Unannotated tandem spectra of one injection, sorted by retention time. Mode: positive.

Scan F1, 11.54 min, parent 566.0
strong (>30%): 226.6 158.7
medium (5-30%): 283.8 563.5 255.8 310.8 311.8 562.5 227.6 282.8

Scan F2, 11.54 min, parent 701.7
strong (>30%): 226.6 362.3
medium (5-30%): 698.4 158.7 699.5 430.2 294.5 699.4 696.5 164.8

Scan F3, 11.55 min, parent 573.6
strong (>30%): 573.6 570.6
medium (5-30%): 370.6 571.6 262.8 334.7 388.6 297.7 569.2 570.7

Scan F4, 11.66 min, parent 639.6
strong (>30%): 639.6 226.6 105.8 260.8 283.8 142.7 583.6 232.8 370.6 145.9

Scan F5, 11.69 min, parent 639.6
strong (>30%): 639.6 226.6 310.8 639.9 356.8 355.8 277.6 228.6 357.8 328.7

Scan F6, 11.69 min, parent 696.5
strong (>30%): 696.5 639.4 640.4 226.6 694.5 541.6 234.1 192.8 693.8 362.3

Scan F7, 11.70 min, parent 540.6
strong (>30%): 540.6 226.6 255.9 538.6 538.4 134.8 158.7 283.8 249.1 350.6

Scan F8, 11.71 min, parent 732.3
strong (>30%): 732.3 675.4 338.7 430.2 177.7 577.6 728.4 267.7 305.7 324.5

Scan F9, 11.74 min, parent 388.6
strong (>30%): 388.6
medium (5-30%): 175.9 246.0 183.8 286.7 92.7 386.6 314.7 180.8 388.6

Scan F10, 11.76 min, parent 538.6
strong (>30%): 538.6 536.5 226.6 174.7 259.8 361.7 449.5 310.8 336.4 73.0

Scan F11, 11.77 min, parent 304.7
strong (>30%): 304.7 94.4 304.7 197.8 119.1 212.8
medium (5-30%): 302.7

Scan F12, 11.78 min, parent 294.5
strong (>30%): 158.7 90.8 159.9
medium (5-30%): 226.6 118.8 159.7 294.7 152.8 176.7 228.6

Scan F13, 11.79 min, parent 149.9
strong (>30%): 119.9 132.9 134.9 57.9 133.9 131.9 118.9 62.1 66.6 120.9

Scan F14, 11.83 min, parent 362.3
strong (>30%): 158.7 360.7 226.6
medium (5-30%): 362.6 360.7 158.5 359.7 48.4 124.4 313.7

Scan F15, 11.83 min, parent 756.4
strong (>30%): 756.4 754.4 752.5 226.6 753.5 183.8 365.7 684.3 753.4 752.4

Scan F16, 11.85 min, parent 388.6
strong (>30%): 388.6 386.6
medium (5-30%): 178.6 106.9 109.5 344.2 155.5 388.5 385.7 302.7

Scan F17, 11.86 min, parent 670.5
strong (>30%): 226.6 670.5 670.5 668.5 362.3 430.2 670.4 670.3 265.5 668.6

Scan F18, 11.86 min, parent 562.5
strong (>30%): 226.6 560.5 562.5 158.7 460.6 559.6 250.7
medium (5-30%): 56.8 96.9 558.6

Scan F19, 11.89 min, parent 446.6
strong (>30%): 446.6
medium (5-30%): 248.7 444.6 446.7 164.9 370.9 133.9 123.2 165.8 226.6

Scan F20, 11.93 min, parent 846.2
strong (>30%): 226.6 158.7 846.2
medium (5-30%): 152.9 842.4 166.8 465.5 255.9 844.2 641.4

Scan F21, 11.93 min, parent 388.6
strong (>30%): 388.6 386.6
medium (5-30%): 153.2 218.3 302.8 386.7 368.6 341.6 388.7 120.9

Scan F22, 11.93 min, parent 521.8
strong (>30%): 521.8 158.7
medium (5-30%): 488.5 226.6 240.3 234.7 250.4 397.6 462.6 519.6

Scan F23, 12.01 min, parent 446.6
strong (>30%): 446.6 444.5 444.6 246.3 174.7 252.7 158.7 388.7
medium (5-30%): 385.7 386.6

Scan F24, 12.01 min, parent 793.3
strong (>30%): 226.6 183.8 135.9 75.5 126.9 354.8 184.8 430.2 626.9 654.5

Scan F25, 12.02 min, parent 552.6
strong (>30%): 552.6 549.7 334.7 268.7
medium (5-30%): 111.9 550.7 164.9 547.7 229.7 130.9

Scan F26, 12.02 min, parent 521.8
strong (>30%): 521.7 217.2 158.7 257.8
medium (5-30%): 521.4 517.4 519.0 226.6 247.7 346.7

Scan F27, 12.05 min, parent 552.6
strong (>30%): 552.6 550.5 216.6 549.5
medium (5-30%): 328.7 548.5 48.3 267.9 288.4 549.5

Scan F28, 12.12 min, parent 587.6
strong (>30%): 587.6
medium (5-30%): 310.8 583.5 317.7 309.8 525.5 584.6 243.6 282.8 245.6

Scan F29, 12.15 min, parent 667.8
strong (>30%): 667.5 665.6 226.6 566.0 522.6 430.2 665.4 664.3 664.4 667.6

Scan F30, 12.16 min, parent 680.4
strong (>30%): 680.4 678.4
medium (5-30%): 541.6 675.4 676.4 324.5 542.6 558.6 680.5 614.5

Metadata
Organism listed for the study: Bryozoans and Tunicates
Mass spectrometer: maXis
Study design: Benthic interaction samples (mostly bryozoans and tunicates) were collected from ARMS plates in Moorea.
Preparation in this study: Extracted with ethyl acetate and methanol; UPLC-MS/MS on a Bruker maXis qTOF.
Method: UPLC-MS/MS qTOF maXis
Setting: ARMS plates, Moorea, Pacific Ocean
Extract: ethyl acetate and methanol
Project: Moorea Interactions 2014 UPLC-MS/MS qTOF Maxis
Accession: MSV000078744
